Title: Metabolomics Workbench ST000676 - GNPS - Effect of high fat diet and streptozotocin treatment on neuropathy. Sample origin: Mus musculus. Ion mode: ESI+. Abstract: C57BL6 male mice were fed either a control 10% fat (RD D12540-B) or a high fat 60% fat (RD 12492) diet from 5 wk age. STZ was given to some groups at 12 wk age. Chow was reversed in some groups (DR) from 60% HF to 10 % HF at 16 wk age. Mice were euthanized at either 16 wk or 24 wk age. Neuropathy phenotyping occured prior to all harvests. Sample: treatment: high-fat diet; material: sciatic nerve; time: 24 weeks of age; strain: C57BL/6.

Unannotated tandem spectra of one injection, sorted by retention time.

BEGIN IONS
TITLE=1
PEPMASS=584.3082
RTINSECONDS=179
107.050 25
141.070 20
159.079 140
175.014 69
301.150 49
371.223 22
483.193 67
539.253 647
567.452 34
584.310 999
END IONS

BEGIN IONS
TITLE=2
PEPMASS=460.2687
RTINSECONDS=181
119.086 230
135.080 88
301.141 40
302.149 61
387.243 64
415.208 464
425.282 39
425.332 113
443.265 33
460.270 999
END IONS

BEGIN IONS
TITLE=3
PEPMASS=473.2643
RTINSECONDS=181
59.063 154
88.112 59
301.149 9
413.254 12
413.269 16
429.301 16
430.291 27
430.314 11
471.741 17
473.265 999
END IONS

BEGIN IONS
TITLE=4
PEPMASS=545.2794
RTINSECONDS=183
165.033 26
183.040 133
229.001 285
379.104 108
435.167 999
545.278 576
END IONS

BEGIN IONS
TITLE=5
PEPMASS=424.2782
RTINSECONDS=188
133.088 21
239.151 53
323.224 999
341.241 65
364.253 53
383.247 123
383.281 53
406.383 26
407.335 45
424.282 86
END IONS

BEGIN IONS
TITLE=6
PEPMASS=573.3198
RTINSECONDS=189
119.083 85
121.099 36
133.101 91
161.129 257
263.125 42
411.169 48
439.237 51
453.229 55
511.202 71
573.317 999
END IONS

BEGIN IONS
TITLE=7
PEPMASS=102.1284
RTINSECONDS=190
60.047 999
60.083 120
102.127 453
END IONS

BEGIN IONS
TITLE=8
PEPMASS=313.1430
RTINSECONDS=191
91.054 915
135.116 30
149.022 999
205.085 346
222.118 29
239.069 116
281.242 38
296.199 34
296.215 34
313.142 508
END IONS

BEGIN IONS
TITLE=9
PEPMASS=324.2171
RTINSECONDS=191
101.061 9
149.022 333
205.085 124
223.100 14
279.088 20
279.159 307
279.226 12
307.169 16
307.253 28
324.220 999
END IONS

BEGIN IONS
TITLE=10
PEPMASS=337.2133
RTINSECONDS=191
59.062 999
279.091 124
337.213 784
END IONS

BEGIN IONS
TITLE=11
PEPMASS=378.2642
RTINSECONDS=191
71.091 158
100.114 999
151.094 269
278.904 156
325.255 169
343.218 347
343.315 174
361.250 223
361.320 356
361.343 178
END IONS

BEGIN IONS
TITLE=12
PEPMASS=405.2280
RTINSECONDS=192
323.227 828
328.299 26
341.235 29
341.244 39
345.221 124
364.243 85
364.263 33
405.226 999
END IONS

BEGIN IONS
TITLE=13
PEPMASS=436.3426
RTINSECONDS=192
149.022 159
167.033 43
323.239 45
367.268 64
377.122 77
391.279 271
391.299 82
401.342 63
419.307 43
436.345 999
END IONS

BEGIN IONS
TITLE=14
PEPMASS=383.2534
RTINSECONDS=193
301.141 89
323.225 999
324.226 28
341.239 58
383.254 889
END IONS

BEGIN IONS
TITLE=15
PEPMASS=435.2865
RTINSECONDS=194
127.011 82
165.031 117
183.042 64
261.035 38
363.224 30
367.285 38
400.329 24
418.247 32
418.337 64
435.284 999
END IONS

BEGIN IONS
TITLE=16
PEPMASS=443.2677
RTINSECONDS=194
309.209 434
323.224 999
327.225 24
341.234 42
383.249 307
443.264 790
END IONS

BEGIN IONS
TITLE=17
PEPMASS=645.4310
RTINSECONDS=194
301.074 47
301.140 999
367.282 166
460.286 25
585.398 82
END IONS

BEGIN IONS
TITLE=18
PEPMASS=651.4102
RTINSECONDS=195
59.063 37
184.080 11
307.241 59
345.213 32
367.285 174
399.291 65
591.523 36
633.546 18
649.413 19
651.413 999
END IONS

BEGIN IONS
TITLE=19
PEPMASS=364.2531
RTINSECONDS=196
254.255 65
255.257 106
273.275 42
323.223 854
327.290 73
328.290 52
329.295 999
346.309 46
347.307 657
364.258 58
END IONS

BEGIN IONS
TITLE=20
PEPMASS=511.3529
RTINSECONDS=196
59.063 135
184.075 29
325.211 14
331.210 22
369.358 18
370.338 133
451.235 19
476.218 32
494.223 27
511.351 999
END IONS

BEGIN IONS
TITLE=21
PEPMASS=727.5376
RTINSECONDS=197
309.211 101
323.226 54
383.248 50
443.268 176
607.496 101
667.516 999
727.536 152
END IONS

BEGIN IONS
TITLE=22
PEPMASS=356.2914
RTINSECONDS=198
69.074 8
88.112 15
253.155 9
282.278 9
297.283 32
321.204 34
321.289 13
338.209 46
339.325 171
356.291 999
END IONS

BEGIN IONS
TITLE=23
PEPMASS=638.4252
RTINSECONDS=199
59.062 162
353.194 18
354.192 22
526.213 16
578.188 16
582.244 17
582.273 60
621.300 16
621.321 35
638.423 999
END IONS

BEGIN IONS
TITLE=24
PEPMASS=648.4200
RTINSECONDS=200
185.115 42
212.066 72
259.153 75
323.225 130
339.292 41
370.320 46
390.269 32
607.491 201
630.404 46
648.418 999
END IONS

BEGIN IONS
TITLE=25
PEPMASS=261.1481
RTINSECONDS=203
98.975 999
99.978 188
140.003 661
141.004 615
158.990 285
159.030 285
160.000 547
160.037 680
201.066 480
243.139 234
END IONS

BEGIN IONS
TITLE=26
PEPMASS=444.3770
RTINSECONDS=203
59.062 284
185.122 46
310.215 43
323.218 81
324.223 53
324.238 88
384.237 48
409.354 56
427.380 135
444.378 999
END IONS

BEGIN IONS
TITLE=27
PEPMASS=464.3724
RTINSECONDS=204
74.098 416
223.066 57
292.301 112
310.318 48
341.025 29
405.241 28
423.328 264
446.300 65
447.114 58
464.372 999
END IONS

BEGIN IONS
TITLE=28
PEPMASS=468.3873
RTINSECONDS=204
88.112 33
283.175 214
296.329 32
349.237 57
433.385 64
451.355 84
451.376 41
451.429 104
451.453 34
468.394 999
END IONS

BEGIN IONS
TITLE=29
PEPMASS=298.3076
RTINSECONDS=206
136.919 33
149.024 167
150.027 160
151.027 160
207.087 45
256.260 62
256.961 72
281.165 91
281.261 29
298.309 999
END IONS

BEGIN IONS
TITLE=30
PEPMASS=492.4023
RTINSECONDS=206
86.095 50
102.128 999
124.999 31
163.013 28
166.060 31
297.292 38
433.270 183
457.344 42
490.775 29
492.403 673
END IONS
